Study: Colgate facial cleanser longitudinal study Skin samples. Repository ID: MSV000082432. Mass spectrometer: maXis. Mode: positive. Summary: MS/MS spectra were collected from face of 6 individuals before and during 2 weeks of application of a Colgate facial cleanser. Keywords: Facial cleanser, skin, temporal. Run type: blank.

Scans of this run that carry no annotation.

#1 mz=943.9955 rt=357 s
241.185 [11] | 249.181 [15] | 255.137 [19] | 309.170 [13] | 333.152 [15] | 351.168 [11] | 352.157 [13] | 399.199 [13] | 411.232 [21] | 442.221 [17] | 446.297 [18] | 463.155 [14] | 471.081 [11] | 484.276 [15] | 494.268 [12] | 605.395 [11] | 633.257 [20] | 647.240 [11] | 650.373 [12] | 750.373 [12] | 881.264 [13] | 943.993 [100]

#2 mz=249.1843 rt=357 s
175.108 [100] | 194.120 [22] | 231.141 [57] | 233.198 [36]

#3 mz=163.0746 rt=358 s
132.949 [14] | 163.077 [100]

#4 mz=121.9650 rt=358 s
113.962 [44] | 121.968 [100]

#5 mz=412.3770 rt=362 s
111.079 [10] | 115.077 [15] | 123.112 [10] | 172.129 [20] | 255.229 [20] | 263.029 [10] | 265.207 [9] | 272.259 [21] | 312.258 [9] | 312.288 [9] | 313.287 [6] | 334.169 [7] | 336.146 [9] | 341.200 [7] | 351.176 [11] | 353.109 [12] | 367.260 [10] | 369.099 [11] | 395.304 [11] | 410.255 [9] | 410.318 [7] | 412.383 [100]

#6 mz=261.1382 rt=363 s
227.168 [25] | 237.039 [37] | 245.129 [22] | 261.137 [100]

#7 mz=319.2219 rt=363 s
214.938 [16] | 229.066 [16] | 252.243 [14] | 285.206 [12] | 301.206 [19] | 316.870 [6] | 317.207 [89] | 319.219 [100]

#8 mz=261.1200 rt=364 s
101.060 [63] | 183.091 [54] | 184.102 [100] | 201.115 [30] | 204.029 [34] | 259.110 [34]

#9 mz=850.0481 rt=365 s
227.922 [5] | 233.906 [6] | 251.204 [6] | 278.182 [7] | 291.023 [5] | 321.935 [6] | 325.089 [6] | 339.938 [6] | 367.212 [5] | 411.923 [5] | 431.946 [6] | 450.941 [5] | 471.958 [5] | 543.390 [7] | 563.982 [11] | 675.999 [8] | 808.000 [100] | 808.952 [7] | 808.995 [10] | 810.012 [6] | 848.468 [5] | 850.058 [14]

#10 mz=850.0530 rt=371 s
132.102 [10] | 169.134 [8] | 228.901 [6] | 273.035 [7] | 287.993 [7] | 291.172 [7] | 293.216 [6] | 329.165 [9] | 359.945 [8] | 365.131 [17] | 379.007 [8] | 385.186 [8] | 512.179 [7] | 543.958 [15] | 563.962 [14] | 655.980 [13] | 675.977 [11] | 695.993 [10] | 807.911 [10] | 807.997 [100] | 809.004 [12] | 850.044 [54]

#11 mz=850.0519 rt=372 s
163.104 [6] | 227.131 [5] | 227.923 [8] | 257.194 [5] | 363.215 [6] | 366.125 [5] | 393.953 [6] | 407.242 [5] | 445.224 [5] | 491.973 [6] | 535.266 [7] | 563.994 [6] | 564.968 [6] | 635.957 [5] | 655.978 [5] | 675.970 [13] | 676.023 [7] | 695.996 [7] | 808.007 [100] | 808.998 [8] | 847.518 [5] | 850.054 [33]

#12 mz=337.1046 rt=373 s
99.044 [98] | 123.042 [49] | 163.146 [35] | 231.094 [53] | 247.913 [51] | 248.718 [20] | 249.192 [36] | 249.815 [42] | 259.172 [37] | 259.199 [37] | 273.185 [57] | 277.212 [100] | 278.232 [54] | 296.156 [55] | 303.227 [19] | 309.109 [60] | 313.136 [47] | 321.245 [66] | 331.228 [48] | 335.143 [32] | 335.221 [43] | 335.270 [67]
